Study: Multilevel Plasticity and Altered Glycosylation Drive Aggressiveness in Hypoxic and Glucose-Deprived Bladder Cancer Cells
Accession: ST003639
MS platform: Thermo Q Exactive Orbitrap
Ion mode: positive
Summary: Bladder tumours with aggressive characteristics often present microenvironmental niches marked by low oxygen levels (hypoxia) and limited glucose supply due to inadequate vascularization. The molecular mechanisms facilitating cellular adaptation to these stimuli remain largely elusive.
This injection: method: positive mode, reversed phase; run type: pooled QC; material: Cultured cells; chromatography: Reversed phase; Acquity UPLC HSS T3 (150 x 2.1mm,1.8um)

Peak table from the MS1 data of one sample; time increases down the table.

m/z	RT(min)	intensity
168.1244	6.40	1.2e5
156.1383	6.40	1.1e5
401.8741	6.40	8.9e4
130.9775	6.40	8.8e4
205.1587	6.40	6.9e4
168.1384	6.40	6.9e4
301.1044	6.43	1.7e5
136.0301	6.43	1.7e5
136.0046	6.43	1.4e5
159.1168	6.43	7.9e4
192.0619	6.43	7.5e4
213.9828	6.43	6.9e4
342.1910	6.45	9.7e4
83.0862	6.45	8.1e4
112.0066	6.45	7.1e4
91.0548	6.45	7.0e4
219.1127	6.45	5.9e4
99.0142	6.47	3.1e5
311.9459	6.47	2.8e5
314.3051	6.47	1.7e5
154.9847	6.47	9.4e4
127.9824	6.47	8.1e4
166.9549	6.47	7.4e4
149.0295	6.47	7.4e4
138.0912	6.47	6.8e4
199.1303	6.47	6.3e4
113.9702	6.49	1.2e5
89.0604	6.49	1.0e5
143.0491	6.49	9.0e4
221.1901	6.49	7.1e4
123.0918	6.49	6.9e4
154.1227	6.49	6.4e4
179.1431	6.49	6.2e4
149.1173	6.51	8.0e4
188.9577	6.51	6.7e4
223.1692	6.53	1.0e5
150.0472	6.53	6.9e4
117.9598	6.55	8.3e4
113.9572	6.55	7.1e4
114.1238	6.55	7.0e4
154.9670	6.55	6.9e4
149.0714	6.55	6.8e4
468.3081	6.57	1.6e5
183.1379	6.57	7.2e4
103.0394	6.59	2.7e5
418.3889	6.59	1.6e5
386.3262	6.59	1.4e5
136.0379	6.59	1.2e5
315.1201	6.59	8.9e4
129.0548	6.59	6.0e4
514.3162	6.62	3.6e5
238.1114	6.62	3.5e5
286.3102	6.62	2.7e5
136.0163	6.62	2.4e5
254.0838	6.62	2.3e5
384.0414	6.62	1.9e5
235.0688	6.62	1.9e5
425.0679	6.62	1.4e5
293.1148	6.62	1.4e5
306.2425	6.62	1.3e5
421.2192	6.62	1.1e5
499.1636	6.62	1.1e5
255.5819	6.62	1.0e5
95.0861	6.62	1.0e5
446.2534	6.62	9.3e4
102.0308	6.62	7.0e4
98.9952	6.62	6.0e4
263.1603	6.64	3.2e5
346.3314	6.64	1.5e5
368.0695	6.64	1.3e5
210.5482	6.64	1.2e5
206.1904	6.64	1.1e5
320.1642	6.64	9.4e4
166.0645	6.64	9.1e4
99.0142	6.66	3.0e5
141.0508	6.66	1.6e5
113.9682	6.66	1.4e5
263.2216	6.66	8.9e4
130.0434	6.66	8.7e4
148.9742	6.66	6.5e4
392.2882	6.66	6.3e4
472.3420	6.68	1.5e5
135.1017	6.68	6.6e4
448.3417	6.70	2.9e5
123.0488	6.70	7.9e4
83.0153	6.70	7.9e4
171.1020	6.70	5.7e4
424.3418	6.72	2.5e5
72.0452	6.72	1.7e5
189.1103	6.72	8.1e4
149.0294	6.72	7.6e4
107.0707	6.72	7.5e4
192.9764	6.72	5.6e4
494.3238	6.74	2.1e5
204.0002	6.74	1.3e5
211.1692	6.74	7.9e4
171.0056	6.76	2.0e5
340.3209	6.76	1.6e5
198.1852	6.76	1.4e5
86.0607	6.76	1.1e5
